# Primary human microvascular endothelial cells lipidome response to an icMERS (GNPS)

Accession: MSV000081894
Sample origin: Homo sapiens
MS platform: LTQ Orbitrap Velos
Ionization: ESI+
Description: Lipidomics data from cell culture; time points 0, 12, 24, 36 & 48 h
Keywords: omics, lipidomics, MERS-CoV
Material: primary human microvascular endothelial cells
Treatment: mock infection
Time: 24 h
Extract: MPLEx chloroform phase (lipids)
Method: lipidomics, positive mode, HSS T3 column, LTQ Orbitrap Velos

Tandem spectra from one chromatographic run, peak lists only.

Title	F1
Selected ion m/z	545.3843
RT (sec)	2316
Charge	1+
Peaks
(528.420 70)
(527.389 610)
(509.516 78)
(500.320 543)
(499.371 131)
(489.305 1000)
(488.300 199)
(487.422 80)
(485.514 24)
(482.542 69)
(471.317 82)
(433.351 73)
(432.463 59)
(403.336 56)

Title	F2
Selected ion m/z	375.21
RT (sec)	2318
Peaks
(358.225 45)
(357.376 136)
(320.208 121)
(319.155 1000)
(293.283 32)
(263.196 23)
(207.149 34)
(165.156 62)
(151.139 21)
(109.135 48)
(95.082 21)

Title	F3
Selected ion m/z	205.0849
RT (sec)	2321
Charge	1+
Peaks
(163.149 371)
(149.131 890)
(135.116 1000)
(121.101 851)
(109.101 415)
(107.085 474)

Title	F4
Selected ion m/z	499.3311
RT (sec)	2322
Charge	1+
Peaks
(499.331 159)
(443.269 1000)
(387.207 180)

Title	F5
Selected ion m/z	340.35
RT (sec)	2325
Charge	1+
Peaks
(323.361 1000)
(305.371 476)
(284.311 45)
(270.289 29)
(242.244 26)
(228.276 23)
(227.254 23)

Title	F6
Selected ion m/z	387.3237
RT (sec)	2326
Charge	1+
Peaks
(370.350 43)
(369.277 56)
(331.221 77)
(243.187 24)
(219.155 94)
(201.138 1000)
(173.099 87)

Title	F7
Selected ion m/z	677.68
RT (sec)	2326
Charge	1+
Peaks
(656.555 56)
(627.761 54)
(438.491 75)
(403.403 62)
(395.267 403)
(325.116 59)
(227.199 68)
(212.081 61)
(186.841 67)
(185.078 104)
(184.073 1000)
(128.158 53)
(115.925 59)
(103.138 54)

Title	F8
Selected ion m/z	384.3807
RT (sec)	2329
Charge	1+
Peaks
(367.346 86)
(366.389 248)
(338.396 41)
(323.363 1000)
(146.140 41)

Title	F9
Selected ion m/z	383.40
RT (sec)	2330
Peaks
(366.431 148)
(365.429 1000)
(355.409 737)
(347.381 103)
(341.413 136)
(338.395 259)
(327.341 123)
(324.345 87)
(309.330 82)
(284.353 193)
(271.181 99)
(170.221 121)
(155.200 89)
(123.167 57)

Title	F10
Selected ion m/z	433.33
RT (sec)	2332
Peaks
(416.408 58)
(415.415 240)
(377.231 1000)
(375.370 56)
(321.187 47)
(307.228 325)
(293.167 526)
(289.131 283)
(275.221 253)
(167.095 58)
(149.074 54)
(141.150 322)
(127.130 261)
(85.102 224)

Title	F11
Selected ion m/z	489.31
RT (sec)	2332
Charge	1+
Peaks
(433.246 201)
(377.186 1000)
(376.211 54)
(321.124 227)

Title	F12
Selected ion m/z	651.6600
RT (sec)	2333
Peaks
(595.316 862)
(539.253 1000)
(483.190 71)
(184.073 28)
(117.069 20)
(95.085 21)

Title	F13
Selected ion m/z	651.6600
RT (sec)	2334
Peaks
(633.559 40)
(596.357 328)
(595.326 1000)
(540.270 30)
(539.230 131)
(340.398 30)
(339.390 28)
(326.328 267)
(314.332 135)
(313.305 247)
(312.313 153)

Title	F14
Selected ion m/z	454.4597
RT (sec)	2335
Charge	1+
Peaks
(437.392 1000)
(436.484 296)
(423.461 21)
(422.499 95)
(419.444 26)
(418.439 24)
(409.477 38)
(398.337 21)
(394.470 81)
(329.285 23)
(268.334 31)
(267.274 45)
(239.228 38)
(207.230 22)

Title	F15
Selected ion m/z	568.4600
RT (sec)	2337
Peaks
(568.455 628)
(394.366 43)
(368.351 1000)
(328.320 43)
(311.293 64)
(123.116 160)
(104.106 25)

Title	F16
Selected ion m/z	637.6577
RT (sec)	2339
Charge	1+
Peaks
(581.240 1000)
(525.284 85)
(525.201 265)
(524.261 139)
(459.256 445)
(458.253 438)
(457.246 107)
(403.194 347)
(402.189 319)
(401.188 115)
(393.081 109)
(179.106 137)
(171.912 81)
(163.074 94)

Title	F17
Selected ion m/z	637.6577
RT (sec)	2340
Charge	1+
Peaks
(629.566 37)
(628.942 80)
(620.637 42)
(619.565 115)
(582.310 223)
(581.362 1000)
(580.414 96)
(579.617 31)
(525.242 52)
(515.379 32)
(459.299 77)
(458.271 46)
(326.357 930)
(312.372 115)

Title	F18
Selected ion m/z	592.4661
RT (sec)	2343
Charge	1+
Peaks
(592.468 624)
(184.073 222)
(124.999 38)
(104.106 1000)

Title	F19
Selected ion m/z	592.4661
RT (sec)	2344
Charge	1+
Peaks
(575.500 311)
(574.508 1000)
(557.438 101)
(536.403 353)
(534.448 83)
(533.465 145)
(532.514 201)
(518.526 64)
(515.378 120)
(480.400 78)
(474.363 65)
(364.152 63)
(282.294 90)
(184.025 165)

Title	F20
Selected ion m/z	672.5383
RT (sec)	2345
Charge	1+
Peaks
(657.636 28)
(613.555 32)
(612.580 197)
(597.545 21)
(561.452 42)
(560.473 1000)
(518.541 30)
(501.445 55)
(500.442 39)
(476.515 39)
(475.424 344)
(363.258 35)

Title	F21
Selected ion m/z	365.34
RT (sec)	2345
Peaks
(365.339 1000)
(347.330 133)
(197.153 41)
(165.163 56)
(155.106 60)
(151.148 71)
(137.132 97)
(123.116 143)
(121.101 43)
(113.059 56)
(111.116 82)
(109.101 139)
(97.101 66)
(95.085 99)

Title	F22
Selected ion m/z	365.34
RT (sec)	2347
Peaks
(347.353 1000)
(329.361 110)
(295.229 69)
(281.267 102)
(268.334 81)
(267.275 86)
(253.233 77)
(239.211 73)
(221.247 69)
(197.159 83)
(179.207 102)
(165.217 66)
(137.167 68)
(123.075 91)

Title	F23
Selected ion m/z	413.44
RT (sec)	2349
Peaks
(396.377 540)
(395.399 1000)
(381.372 93)
(371.339 73)
(368.429 123)
(367.439 107)
(357.298 253)
(355.338 113)
(353.399 204)
(329.224 118)
(324.345 73)
(301.174 186)
(287.184 164)
(245.235 186)

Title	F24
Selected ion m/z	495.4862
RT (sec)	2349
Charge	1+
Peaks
(478.459 396)
(448.449 591)
(439.201 527)
(383.139 356)
(309.337 113)
(270.313 259)
(268.299 119)
(226.179 570)
(208.169 1000)
(180.175 286)
(140.143 189)
(123.116 178)
(109.101 304)
(95.085 261)

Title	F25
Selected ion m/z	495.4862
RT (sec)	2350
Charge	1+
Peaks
(480.486 43)
(479.468 62)
(478.496 1000)
(477.440 823)
(459.428 83)
(449.421 85)
(448.430 756)
(440.314 64)
(439.269 389)
(435.476 95)
(308.330 52)
(268.336 37)
(209.221 47)
(208.242 83)

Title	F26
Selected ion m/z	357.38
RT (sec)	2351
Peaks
(339.343 1000)
(327.342 119)
(301.328 370)
(232.169 295)
(203.139 265)
(190.934 93)
(189.164 109)
(173.212 105)
(171.112 191)
(144.965 127)

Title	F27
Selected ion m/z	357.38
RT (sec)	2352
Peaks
(340.342 138)
(339.349 1000)
(329.705 81)
(313.229 70)
(302.300 103)
(301.192 442)
(299.345 171)
(287.358 112)
(283.298 77)
(280.198 67)
(265.290 80)
(232.159 140)
(203.157 161)
(171.194 66)

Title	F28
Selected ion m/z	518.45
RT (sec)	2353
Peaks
(501.351 310)
(500.390 178)
(483.350 34)
(473.351 204)
(462.272 52)
(458.457 29)
(407.289 163)
(406.300 1000)
(363.375 140)
(300.325 43)
(291.156 94)
(262.258 33)
(251.277 62)
(219.129 30)

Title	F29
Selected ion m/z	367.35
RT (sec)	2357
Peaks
(350.352 56)
(349.331 1000)
(331.342 164)
(311.326 178)
(297.280 75)
(283.243 99)
(269.256 108)
(255.232 109)
(241.234 87)
(227.227 72)
(199.205 44)
(177.169 36)
(125.117 47)
(123.163 48)

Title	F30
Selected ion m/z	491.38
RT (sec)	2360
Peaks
(474.392 90)
(473.475 1000)
(459.561 27)
(455.496 69)
(445.526 46)
(435.318 135)
(434.369 43)
(433.464 112)
(431.475 77)
(417.465 29)
(379.357 45)
(319.220 28)
(270.280 50)
(205.182 22)
